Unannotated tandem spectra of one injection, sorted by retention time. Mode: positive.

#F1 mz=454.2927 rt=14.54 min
80.9468; 21.5,
166.0918; 40.4,
226.1258; 21.1,
389.2180; 23.3,
445.2787; 25.6,
445.7820; 26.9,
451.2017; 17.9,
451.2473; 28.2,
451.2886; 100.0,
452.2963; 78.0

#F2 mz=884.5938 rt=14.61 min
87.0445; 5.2,
89.0618; 7.6,
121.0612; 5.1,
133.0840; 8.9,
175.0940; 5.1,
226.9515; 11.4,
233.1912; 16.4,
277.2168; 14.2,
867.5721; 8.7,
884.5955; 100.0

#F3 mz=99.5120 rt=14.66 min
83.9992; 5.8,
88.0041; 43.0,
89.0017; 6.1,
92.9998; 4.3,
97.0093; 100.0,
98.0068; 32.7

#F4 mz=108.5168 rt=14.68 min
88.0047; 9.4,
96.0096; 13.8,
97.0082; 63.4,
97.9489; 8.7,
98.0125; 100.0,
98.9527; 8.7,
106.0136; 13.4

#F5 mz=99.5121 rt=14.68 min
78.9981; 4.0,
88.0033; 26.6,
97.0089; 100.0,
98.0072; 52.6

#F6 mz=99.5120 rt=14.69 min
87.0043; 12.9,
88.0028; 14.8,
89.0000; 17.1,
96.0096; 19.5,
97.0089; 100.0,
98.0065; 21.6

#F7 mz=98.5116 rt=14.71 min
77.9985; 5.5,
82.9969; 4.6,
87.0038; 91.7,
88.0051; 28.7,
90.9399; 6.0,
93.0985; 4.0,
96.0088; 100.0,
97.0086; 56.2

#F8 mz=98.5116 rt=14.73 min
77.9993; 5.4,
87.0042; 100.0,
90.9481; 6.3,
96.0078; 99.7,
97.0093; 24.9

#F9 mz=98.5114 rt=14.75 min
78.0005; 4.7,
87.0045; 100.0,
96.0085; 79.9,
97.0086; 34.4

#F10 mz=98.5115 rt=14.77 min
87.0041; 80.9,
90.9480; 4.8,
96.0087; 100.0,
97.0094; 22.3

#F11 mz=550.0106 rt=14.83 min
115.9594; 22.9,
131.9735; 6.7,
133.9681; 28.0,
167.9402; 8.5,
526.5135; 6.8,
526.9931; 100.0,
527.4896; 44.6,
527.9966; 12.4,
528.4883; 6.8,
537.0001; 6.8

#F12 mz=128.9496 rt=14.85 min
90.9481; 11.9,
97.0093; 20.2,
106.9617; 10.1,
114.0438; 20.2,
128.9483; 100.0

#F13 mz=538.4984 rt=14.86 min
225.0430; 13.9,
237.9043; 14.8,
396.1885; 14.3,
466.1045; 23.5,
498.4896; 27.0,
498.5307; 16.1,
498.9933; 21.3,
507.4959; 100.0,
508.0019; 14.8,
509.9017; 13.5

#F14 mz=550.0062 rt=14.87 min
115.9579; 20.4,
133.9734; 6.8,
247.9351; 11.1,
470.9874; 17.4,
526.5010; 12.4,
526.9913; 100.0,
527.4952; 21.9,
527.9882; 11.0,
537.9933; 6.5,
538.4957; 7.5

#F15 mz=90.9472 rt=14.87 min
78.9991; 9.4,
85.0225; 11.3,
87.0022; 100.0,
88.0037; 62.9,
88.0225; 37.5,
88.1231; 14.1,
90.9464; 36.2

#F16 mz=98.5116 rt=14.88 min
86.0059; 8.6,
87.0039; 100.0,
90.9470; 5.5,
95.0104; 6.3,
96.0088; 76.9,
97.0091; 5.2

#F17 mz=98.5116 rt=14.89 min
77.9981; 5.6,
86.0058; 4.0,
87.0040; 100.0,
90.9480; 7.6,
96.0086; 85.2,
97.0104; 5.0

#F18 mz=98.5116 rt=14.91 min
87.0039; 93.4,
88.0053; 4.7,
96.0087; 100.0,
97.0112; 4.2

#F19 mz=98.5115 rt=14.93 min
77.9992; 6.0,
87.0038; 87.5,
88.0046; 4.7,
90.9476; 5.4,
96.0090; 100.0,
97.0097; 7.1

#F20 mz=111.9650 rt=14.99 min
77.9975; 13.7,
87.0037; 100.0,
90.9471; 23.7,
96.0091; 44.5,
97.0091; 36.6,
98.0071; 13.1,
99.0101; 12.9,
99.9480; 33.8,
105.0134; 10.8,
106.0155; 11.6

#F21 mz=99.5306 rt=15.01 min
86.0064; 8.3,
87.0043; 100.0,
87.0332; 7.5,
88.9523; 11.8,
90.9460; 20.9,
95.0097; 11.0,
96.0087; 46.5,
97.0078; 10.2

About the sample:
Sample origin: Citrus sinensis
Instrument: maXis 4G
Extract: ethanol (100%)
Material: leaf
Study: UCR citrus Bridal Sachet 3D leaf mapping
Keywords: citrus, orange, HLB, greening, leaf
Repository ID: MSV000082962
